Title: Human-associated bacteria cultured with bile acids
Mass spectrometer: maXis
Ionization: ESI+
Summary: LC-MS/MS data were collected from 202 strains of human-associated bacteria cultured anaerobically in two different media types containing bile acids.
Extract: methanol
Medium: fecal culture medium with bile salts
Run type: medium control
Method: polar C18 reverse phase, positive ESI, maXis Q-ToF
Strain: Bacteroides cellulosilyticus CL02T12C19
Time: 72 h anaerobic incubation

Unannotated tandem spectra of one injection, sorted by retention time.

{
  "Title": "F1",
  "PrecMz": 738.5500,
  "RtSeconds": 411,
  "peak_list": [[125.0015, 6], [146.9811, 3], [158.9583, 5], [184.0716, 23], [185.0783, 9], [186.0143, 3], [200.9522, 8], [264.2703, 4], [283.2755, 3], [400.9082, 4], [499.8961, 3], [576.4933, 3], [673.4934, 3], [691.5075, 3], [735.4807, 6], [735.5456, 4], [736.5035, 3], [738.5485, 100]]
}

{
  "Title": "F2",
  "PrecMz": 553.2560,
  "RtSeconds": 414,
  "peak_list": [[159.0082, 4], [169.1643, 5], [216.9184, 3], [226.9490, 9], [239.2492, 3], [252.2650, 13], [264.2669, 33], [267.2668, 3], [282.2767, 7], [299.3402, 4], [404.9985, 3], [406.1728, 3], [419.1611, 4], [509.2870, 4], [550.5153, 3], [550.6275, 81], [551.6323, 23], [553.2537, 100]]
}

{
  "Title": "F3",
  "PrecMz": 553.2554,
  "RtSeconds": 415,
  "peak_list": [[80.9453, 2], [97.0996, 4], [109.1066, 3], [212.0069, 2], [216.9232, 5], [250.2445, 2], [252.2681, 3], [264.2667, 22], [265.2586, 4], [266.2769, 2], [283.2639, 3], [298.3510, 5], [419.1854, 11], [443.7949, 3], [549.3909, 3], [550.6269, 33], [551.6357, 14], [553.2544, 100]]
}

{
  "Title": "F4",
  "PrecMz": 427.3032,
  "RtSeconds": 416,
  "peak_list": [[90.9746, 81], [127.1112, 7], [158.9625, 73], [160.0136, 7], [171.0385, 4], [189.0117, 5], [195.0646, 6], [226.1813, 8], [226.9470, 12], [242.8535, 4], [243.8627, 4], [256.2623, 5], [261.1378, 7], [301.1425, 18], [311.1480, 5], [357.1597, 5], [425.3024, 6], [427.3030, 100]]
}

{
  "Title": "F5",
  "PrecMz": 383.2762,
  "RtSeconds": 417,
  "peak_list": [[83.0857, 7], [85.1013, 9], [109.0703, 8], [129.9888, 5], [134.1048, 6], [157.1005, 7], [176.9580, 6], [184.8902, 7], [227.0831, 6], [229.0790, 10], [238.2536, 6], [239.1755, 8], [281.1299, 6], [290.1121, 9], [295.1841, 7], [323.1422, 7], [383.2753, 100]]
}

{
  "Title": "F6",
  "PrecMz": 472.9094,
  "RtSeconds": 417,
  "peak_list": [[132.9989, 9], [147.0883, 8], [151.9876, 8], [158.9624, 10], [166.0839, 16], [181.1257, 8], [200.9498, 100], [208.1296, 11], [218.9547, 7], [221.9756, 16], [289.2863, 9], [347.2577, 12], [391.1504, 12], [430.2917, 8], [441.2909, 13], [467.8406, 7], [470.3163, 20], [471.3329, 95]]
}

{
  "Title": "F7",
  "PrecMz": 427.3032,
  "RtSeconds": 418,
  "peak_list": [[90.9763, 100], [137.0594, 6], [158.9621, 49], [165.0460, 5], [184.8804, 5], [195.1009, 5], [226.9518, 13], [252.8725, 5], [290.1606, 5], [311.2905, 8], [313.2818, 9], [316.1241, 5], [318.1356, 5], [343.1369, 5], [357.1509, 6], [359.1506, 7], [425.2843, 23], [427.3007, 56]]
}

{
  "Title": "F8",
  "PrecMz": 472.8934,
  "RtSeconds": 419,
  "peak_list": [[91.0530, 9], [115.0719, 7], [120.0788, 22], [131.0475, 7], [171.0823, 8], [184.8880, 23], [198.9889, 7], [200.9502, 100], [201.9226, 7], [201.9495, 10], [226.8807, 8], [257.0815, 8], [268.1189, 8], [269.9907, 8], [408.2480, 8], [420.2103, 7], [470.3360, 8], [471.3269, 81]]
}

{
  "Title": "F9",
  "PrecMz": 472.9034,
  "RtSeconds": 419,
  "peak_list": [[90.9784, 25], [120.0795, 18], [132.9587, 7], [149.0553, 9], [162.9023, 7], [166.0827, 7], [200.9514, 100], [213.1218, 8], [250.1057, 10], [307.2262, 12], [334.2303, 7], [369.2428, 8], [404.9977, 6], [431.2864, 16], [470.3803, 6], [470.6942, 7], [471.1301, 6], [471.3246, 55]]
}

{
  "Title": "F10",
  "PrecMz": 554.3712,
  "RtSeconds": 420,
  "peak_list": [[115.0315, 11], [158.9598, 18], [200.9513, 11], [216.9208, 25], [218.9144, 15], [226.9471, 23], [252.2653, 13], [264.2667, 35], [265.2740, 14], [297.2868, 11], [327.1689, 11], [357.1550, 9], [522.2832, 12], [537.4841, 11], [550.6318, 10], [551.6380, 57], [552.6319, 12], [554.3668, 100]]
}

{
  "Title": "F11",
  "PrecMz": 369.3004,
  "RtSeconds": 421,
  "peak_list": [[85.0275, 11], [97.0686, 15], [147.1142, 6], [184.8863, 24], [185.1334, 7], [185.8815, 7], [195.0566, 8], [233.0481, 10], [265.2489, 6], [268.2968, 5], [285.2978, 6], [296.1473, 10], [311.2060, 8], [324.0362, 10], [325.0863, 7], [326.3414, 6], [369.3013, 100]]
}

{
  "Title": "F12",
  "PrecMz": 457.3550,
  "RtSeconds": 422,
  "peak_list": [[123.1118, 4], [161.0272, 4], [184.8902, 14], [186.8980, 5], [252.8760, 9], [254.8735, 4], [278.2223, 5], [319.0529, 6], [346.8023, 4], [371.1734, 5], [384.2814, 4], [390.2350, 4], [399.3008, 5], [454.2297, 6], [455.2711, 8], [455.3275, 9], [455.5218, 5], [457.3538, 100]]
}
